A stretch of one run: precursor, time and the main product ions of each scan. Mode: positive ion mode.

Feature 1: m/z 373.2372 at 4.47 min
81.0386 (3)
95.0581 (2)
105.0413 (3)
107.0194 (3)
118.8931 (2)
131.0566 (2)
139.0861 (3)
149.1074 (3)
163.0883 (5)
171.0924 (3)
172.9322 (3)
173.1104 (3)
180.1164 (3)
185.0795 (5)
193.0847 (2)
194.1353 (2)
202.1366 (4)
215.0161 (2)
233.1070 (11)
311.1832 (3)
313.1651 (3)
353.1756 (3)
371.2303 (3)
373.2373 (100)

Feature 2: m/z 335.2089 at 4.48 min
67.0231 (7)
79.0205 (5)
81.0405 (5)
93.0404 (12)
95.0563 (8)
98.0329 (5)
105.0404 (5)
109.0721 (6)
123.0531 (8)
123.0906 (10)
131.0598 (9)
133.0750 (11)
135.0912 (8)
147.0547 (5)
161.1091 (8)
163.1291 (6)
165.0285 (6)
173.1100 (7)
176.1221 (14)
177.1078 (5)
185.0791 (6)
185.1113 (7)
187.1270 (5)
193.1019 (5)
195.1004 (6)
201.1396 (5)
205.1045 (5)
214.1113 (5)
225.0921 (6)
255.1557 (6)
269.1734 (8)
279.2154 (6)
287.1889 (9)
333.1943 (7)
333.2301 (6)
335.2078 (100)

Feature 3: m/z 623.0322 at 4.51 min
289.9276 (5)
331.9447 (8)
333.9410 (4)
393.9624 (19)
413.9671 (8)
415.9674 (10)
455.9810 (19)
457.9766 (5)
475.9895 (17)
477.9830 (27)
540.0024 (84)
541.0057 (7)
558.0137 (24)
623.0311 (100)

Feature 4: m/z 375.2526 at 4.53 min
83.0553 (5)
95.0566 (5)
105.0406 (5)
109.0726 (5)
112.0865 (5)
121.0749 (6)
122.0690 (5)
123.0868 (5)
126.0727 (6)
133.0776 (5)
154.1142 (5)
154.1369 (65)
155.1410 (11)
166.0641 (7)
181.1488 (15)
182.1516 (8)
185.0760 (11)
188.1246 (9)
233.1088 (10)
241.1752 (5)
243.1073 (6)
269.1705 (6)
289.1411 (9)
293.0665 (5)
347.2236 (18)
373.2371 (100)
375.2502 (27)

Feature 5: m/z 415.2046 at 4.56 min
91.0247 (5)
107.0573 (11)
119.0588 (100)
120.0622 (11)
135.0552 (17)

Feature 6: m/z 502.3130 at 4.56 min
83.0174 (5)
86.0676 (5)
88.0823 (45)
91.0266 (6)
107.0568 (9)
108.0589 (4)
119.0586 (100)
120.0622 (11)
135.0553 (35)
136.0584 (5)
216.0807 (7)
217.0616 (5)
281.1245 (6)
380.0888 (5)
415.2057 (5)
444.1027 (5)
483.1167 (23)
499.2958 (6)
502.3059 (5)

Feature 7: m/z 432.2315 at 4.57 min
83.0166 (5)
91.0246 (6)
105.0395 (13)
107.0573 (24)
117.0430 (6)
119.0588 (100)
120.0616 (12)
127.0075 (7)
129.0275 (6)
133.0373 (5)
135.0541 (47)
136.0567 (8)
186.0848 (5)
188.1324 (4)
199.1310 (5)
277.2016 (5)

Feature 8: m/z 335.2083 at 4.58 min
79.0231 (3)
81.0393 (2)
93.0401 (2)
105.0417 (3)
107.0570 (2)
109.0720 (5)
119.0584 (3)
121.0737 (5)
123.0545 (2)
127.0475 (2)
131.0598 (2)
133.0764 (2)
135.0910 (3)
143.0663 (2)
147.0940 (3)
149.0731 (5)
157.0791 (2)
159.0949 (2)
165.0682 (3)
171.0972 (3)
173.1108 (4)
176.1248 (2)
185.1143 (4)
189.1037 (2)
201.1409 (3)
213.1492 (2)
215.1160 (2)
229.0594 (3)
248.0716 (2)
261.0392 (2)
271.1889 (4)
294.2275 (3)
317.1955 (2)
333.1577 (2)
333.1922 (3)
335.2079 (100)

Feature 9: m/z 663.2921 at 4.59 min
98.9551 (4)
154.9871 (22)
173.0000 (5)
211.0187 (4)
229.0287 (7)
234.9601 (4)
335.2095 (11)
337.2244 (9)
337.2628 (100)
338.2669 (26)
353.1906 (11)
369.1878 (11)
371.2013 (7)

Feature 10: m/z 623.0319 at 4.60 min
277.2036 (9)
279.2184 (12)
283.0036 (5)
289.9295 (5)
295.2141 (6)
331.9449 (7)
335.2089 (14)
337.2239 (18)
351.9542 (8)
393.9628 (17)
413.9717 (11)
415.9683 (10)
455.9827 (17)
457.9845 (4)
475.9864 (16)
477.9850 (29)
540.0037 (86)
541.0059 (9)
558.0150 (26)
623.0314 (100)

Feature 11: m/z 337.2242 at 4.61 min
67.0216 (2)
95.0564 (6)
109.0747 (2)
119.0583 (3)
120.0557 (3)
121.0734 (5)
131.0593 (8)
133.0745 (2)
135.0930 (2)
145.0783 (5)
147.0927 (4)
149.0719 (2)
155.0606 (2)
157.0801 (2)
159.0955 (2)
161.1079 (3)
171.0963 (2)
173.1105 (3)
175.1268 (2)
176.1221 (12)
177.1232 (3)
185.1105 (2)
187.1333 (2)
191.1592 (2)
197.1146 (3)
221.0983 (2)
223.0473 (3)
241.0592 (2)
243.1939 (2)
247.0726 (2)
259.0694 (4)
260.0724 (2)
271.1922 (3)
294.2289 (2)
335.2083 (31)
337.2239 (100)

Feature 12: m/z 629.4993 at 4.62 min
95.0576 (10)
121.0755 (6)
123.0905 (5)
125.0681 (7)
137.1091 (6)
139.0889 (6)
145.0794 (5)
159.0947 (5)
173.0947 (4)
189.0973 (7)
193.1035 (5)
251.1622 (8)
261.2061 (6)
277.2003 (5)
279.2197 (36)
280.2195 (5)
282.2621 (6)
291.1837 (7)
297.1815 (5)
297.2278 (6)
299.1490 (5)
300.2766 (13)
315.1812 (13)
317.1960 (5)
318.2299 (4)
318.2896 (100)
319.2919 (18)
321.2283 (5)
331.1791 (15)
335.2045 (14)
337.2266 (9)
348.2090 (5)
353.1830 (6)
365.1591 (8)
626.3718 (6)
627.3370 (8)

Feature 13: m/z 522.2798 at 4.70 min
81.0382 (4)
93.0407 (6)
95.0573 (4)
105.0423 (7)
107.0561 (7)
109.0751 (12)
121.0753 (7)
123.0893 (6)
127.0061 (7)
133.0412 (4)
143.0649 (4)
147.0960 (5)
149.1093 (6)
151.0876 (4)
161.1079 (7)
164.0493 (4)
169.1362 (5)
173.1110 (5)
175.1283 (5)
184.0563 (9)
186.0784 (6)
207.0781 (5)
228.1136 (4)
229.1113 (10)
245.2116 (4)
328.2151 (9)
337.1758 (4)
337.2632 (100)
338.2651 (19)
351.2580 (5)
353.1617 (5)
393.1927 (4)
405.3239 (5)
519.3228 (4)

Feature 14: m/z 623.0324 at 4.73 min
269.9221 (4)
289.9306 (5)
331.9427 (11)
351.9489 (9)
381.2499 (4)
393.9623 (19)
413.9685 (11)
415.9644 (10)
455.9820 (13)
457.9790 (5)
475.9884 (18)
477.9847 (29)
540.0026 (81)
541.0063 (9)
558.0155 (23)
623.0313 (100)

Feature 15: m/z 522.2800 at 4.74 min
81.0389 (4)
88.0092 (9)
95.0562 (6)
98.9555 (10)
106.0218 (5)
154.9871 (14)
172.9993 (16)
245.2098 (5)
263.2223 (11)
337.2631 (100)
338.2667 (25)
350.2591 (13)

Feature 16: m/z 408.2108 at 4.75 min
81.0388 (5)
95.0555 (4)
105.0434 (3)
106.0399 (3)
127.0079 (9)
129.0416 (3)
133.0733 (3)
135.0905 (4)
145.0767 (4)
149.1047 (3)
161.1158 (4)
177.1086 (3)
197.1116 (4)
209.1227 (3)
212.1005 (3)
214.9776 (3)
227.1225 (3)
229.1722 (3)
273.1456 (3)
348.2436 (8)
367.1772 (3)
405.2849 (3)
408.2094 (100)

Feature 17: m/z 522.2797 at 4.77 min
81.0393 (5)
88.0099 (8)
98.9551 (6)
106.0216 (4)
123.0909 (4)
154.9872 (12)
172.9996 (10)
184.0525 (100)
185.0574 (7)
263.2201 (10)
337.2630 (76)
338.2649 (16)
350.2599 (11)

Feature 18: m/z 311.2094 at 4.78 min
79.0234 (12)
83.0183 (18)
93.0400 (13)
95.0557 (7)
105.0431 (5)
107.0570 (6)
109.0728 (6)
121.0749 (6)
125.0701 (11)
139.0873 (100)
140.0897 (5)
147.0927 (4)
151.0875 (6)
163.0894 (4)
169.0782 (5)
171.0934 (5)
185.0750 (36)
187.0919 (7)
197.0765 (8)
211.0945 (14)
293.1964 (7)

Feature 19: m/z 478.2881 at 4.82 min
81.0388 (4)
95.0564 (6)
306.2660 (21)
307.2696 (5)
337.2626 (100)
338.2660 (23)

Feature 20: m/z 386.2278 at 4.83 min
79.0232 (5)
93.0410 (6)
97.0726 (4)
105.0422 (4)
107.0572 (5)
109.0740 (7)
133.0752 (4)
138.1021 (6)
150.1049 (7)
152.1186 (8)
236.1484 (6)
246.2081 (5)
274.2021 (25)
276.2172 (33)
277.2173 (7)
306.2318 (28)
308.2460 (100)
309.2478 (22)
386.2239 (4)

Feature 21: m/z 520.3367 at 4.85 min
86.0658 (5)
104.0788 (25)
124.9736 (6)
184.0527 (100)
185.0560 (7)
502.3247 (4)
520.3362 (16)

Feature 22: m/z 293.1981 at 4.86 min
81.0019 (11)
81.0396 (5)
95.0202 (16)
95.0558 (8)
105.0420 (5)
107.0204 (5)
149.0718 (5)
151.0881 (100)
152.0906 (10)
165.1042 (6)
274.1669 (7)
293.1988 (25)

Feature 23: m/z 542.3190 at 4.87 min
86.0657 (12)
104.0788 (59)
124.9738 (8)
146.9583 (23)
184.0527 (100)
185.0565 (6)
337.2627 (12)
483.2433 (94)
484.2474 (27)
526.3273 (4)
542.3193 (13)

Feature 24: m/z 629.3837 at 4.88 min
187.0916 (26)
188.0953 (4)
269.1754 (4)
315.1836 (100)
316.1875 (23)
317.1941 (4)
627.3356 (6)

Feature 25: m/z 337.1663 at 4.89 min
93.0417 (7)
107.0589 (6)
119.0582 (4)
123.0939 (4)
133.0722 (6)
135.0914 (9)
159.0939 (4)
175.0895 (4)
179.0002 (4)
187.0889 (7)
187.1266 (4)
188.0941 (5)
191.1582 (14)
209.1118 (3)
213.1081 (5)
229.0097 (3)
232.1913 (4)
290.1990 (4)
335.1769 (4)
335.2069 (4)
337.1664 (100)

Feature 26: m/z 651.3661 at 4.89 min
315.1863 (5)
337.1666 (100)
338.1705 (23)
339.1803 (11)
347.2089 (51)
348.2127 (13)

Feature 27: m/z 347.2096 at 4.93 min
93.0408 (8)
133.0766 (6)
147.0936 (7)
149.1018 (6)
151.0492 (6)
159.0939 (8)
171.0931 (8)
223.1380 (6)
345.2250 (20)
347.2099 (100)

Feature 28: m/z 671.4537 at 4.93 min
329.2832 (5)
343.2142 (11)
344.2173 (9)
347.2094 (100)
347.2446 (76)
348.2139 (25)
348.2482 (29)
349.2232 (21)
350.2299 (4)
357.2413 (38)

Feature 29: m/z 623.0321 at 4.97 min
282.1683 (4)
289.9300 (5)
319.2111 (15)
320.2145 (10)
323.1873 (8)
331.9421 (8)
351.9491 (6)
353.9474 (5)
393.9636 (18)
413.9677 (10)
415.9688 (10)
455.9812 (18)
475.9877 (19)
477.9858 (27)
540.0039 (84)
541.0073 (8)
558.0141 (25)
623.0323 (100)

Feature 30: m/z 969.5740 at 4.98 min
282.1678 (18)
284.1472 (7)
355.1885 (16)
367.2255 (19)
408.2162 (6)
440.2443 (35)
441.2468 (9)
495.2887 (14)
511.2845 (22)
512.2880 (6)
622.3928 (6)
623.3528 (9)
639.3480 (5)
724.4025 (39)
725.4051 (15)
774.4543 (100)
775.4577 (44)
776.4612 (12)
823.4726 (18)
824.4745 (8)
908.5271 (40)
909.5302 (18)
910.5324 (6)

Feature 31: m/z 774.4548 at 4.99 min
152.0825 (4)
169.1116 (9)
171.0922 (4)
197.1091 (27)
214.1006 (6)
257.1089 (7)
280.1519 (7)
282.1673 (100)
283.1699 (15)
299.1581 (8)
367.2249 (59)
368.2302 (13)
373.1825 (5)
384.2526 (4)
390.2047 (6)
391.1908 (7)
391.2373 (5)
393.2051 (6)
408.2167 (11)
410.2292 (8)
427.2226 (5)
495.2885 (26)
496.2900 (11)
623.3524 (16)
624.3538 (6)
774.4545 (76)

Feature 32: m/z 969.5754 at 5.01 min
197.1109 (5)
282.1688 (23)
284.1476 (8)
355.1884 (21)
367.2259 (21)
368.2238 (4)
408.2159 (8)
440.2454 (40)
441.2470 (13)
495.2885 (19)
496.2900 (5)
511.2847 (32)
512.2874 (8)
537.3366 (5)
622.3980 (7)
623.3502 (11)
639.3477 (6)
724.4005 (42)
725.4052 (17)
774.4555 (100)
775.4594 (48)
776.4611 (10)
823.4724 (19)
824.4791 (9)
908.5251 (44)
909.5273 (18)
910.5316 (5)

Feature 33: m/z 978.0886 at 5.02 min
256.1540 (4)
282.1659 (13)
284.1471 (9)
341.1930 (4)
355.1891 (19)
355.2265 (9)
367.2251 (13)
368.2254 (5)
391.1913 (4)
408.2157 (6)
440.2443 (39)
441.2506 (6)
442.2500 (5)
495.2862 (15)
511.2820 (23)
512.2906 (8)
623.3536 (7)
639.3329 (5)
724.4031 (41)
725.4072 (18)
726.4065 (6)
774.4529 (100)
775.4601 (44)
776.4639 (13)
796.4343 (29)
797.4367 (19)
823.4724 (22)
824.4681 (4)
837.4838 (7)
838.4904 (5)
908.5292 (28)
909.5319 (23)
910.5226 (6)
922.5434 (14)
923.5479 (7)
965.5460 (5)

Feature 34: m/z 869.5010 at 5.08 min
98.9554 (7)
154.9873 (53)
172.9996 (12)
245.2102 (21)
246.2128 (5)
263.2218 (70)
264.2254 (13)
337.2632 (100)
338.2664 (26)
417.2312 (16)
418.2357 (5)

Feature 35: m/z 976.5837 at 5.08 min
197.1090 (5)
282.1668 (22)
284.1471 (7)
355.1887 (16)
381.2422 (21)
382.2430 (4)
408.2149 (4)
440.2462 (29)
441.2452 (10)
509.3022 (14)
510.3083 (6)
511.2848 (23)
512.2871 (7)
636.4089 (5)
637.3670 (10)
639.3440 (7)
724.4007 (46)
725.4014 (17)
774.4543 (5)
788.4707 (100)
789.4734 (39)
790.4819 (11)
823.4723 (19)
824.4731 (9)
908.5271 (36)
909.5304 (22)
910.5313 (6)

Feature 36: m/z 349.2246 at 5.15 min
91.0235 (3)
93.0384 (3)
106.0449 (5)
107.0540 (3)
131.0612 (4)
145.0791 (3)
155.0603 (3)
157.0792 (5)
171.0943 (3)
173.0763 (3)
308.1436 (3)
347.2178 (6)
349.2250 (100)

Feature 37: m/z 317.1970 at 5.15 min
107.0539 (5)
109.0731 (18)
119.0591 (7)
121.0734 (9)
122.0789 (5)
123.0527 (8)
131.0591 (7)
133.0387 (5)
133.0761 (9)
134.0407 (5)
145.0720 (7)
147.0555 (14)
149.0730 (9)
159.0588 (6)
159.0921 (14)
165.1122 (6)
171.0962 (6)
175.0912 (9)
187.0890 (18)
188.0938 (6)
199.0919 (13)
209.1103 (5)
211.1265 (5)
213.1079 (9)
217.1400 (9)
253.1806 (13)
255.1960 (7)
269.1790 (6)
271.1911 (6)
300.1837 (6)
317.1968 (100)

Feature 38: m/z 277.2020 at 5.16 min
67.0200 (9)
77.0077 (10)
79.0227 (53)
81.0389 (24)
91.0248 (44)
93.0402 (100)
94.0448 (8)
95.0206 (7)
95.0567 (14)
105.0164 (8)
105.0417 (35)
107.0574 (38)
109.0730 (9)
117.0423 (11)
119.0581 (27)
121.0739 (12)
129.0423 (12)
131.0599 (11)
133.0769 (17)
135.0554 (7)
135.0908 (28)
147.0937 (25)
149.1081 (18)
151.0865 (24)
157.0777 (8)
159.0928 (8)
161.1109 (16)
163.0903 (11)
163.1255 (9)
167.0851 (8)
171.0956 (10)
175.1265 (11)
191.0673 (7)
221.1350 (8)
235.1478 (8)
277.2007 (33)

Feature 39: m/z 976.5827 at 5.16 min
282.1664 (15)
284.1478 (5)
355.1882 (11)
367.2253 (14)
408.2160 (5)
440.2442 (25)
441.2491 (6)
495.2895 (13)
525.2993 (45)
526.3054 (13)
622.3925 (6)
623.3536 (8)
653.3661 (5)
738.4187 (39)
739.4201 (13)
750.4532 (4)
774.4549 (100)
775.4567 (41)
776.4590 (11)
837.4886 (15)
838.4911 (7)
922.5431 (31)
923.5458 (16)
924.5527 (5)

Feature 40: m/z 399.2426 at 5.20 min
83.0553 (7)
98.9548 (46)
101.0670 (27)
124.9735 (19)
142.9865 (32)
199.0531 (100)
200.0569 (9)
243.0818 (4)
299.1487 (20)

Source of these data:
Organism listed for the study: Several mushrooms species
Instrument: impact HD
Extract: methanol
Material: mushroom fruiting body tissue
Setting: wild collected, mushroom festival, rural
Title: Mount Pisgah Mushrooms 2019 Samples
Keywords: Mushrooms, Mount Pisgah
Accession: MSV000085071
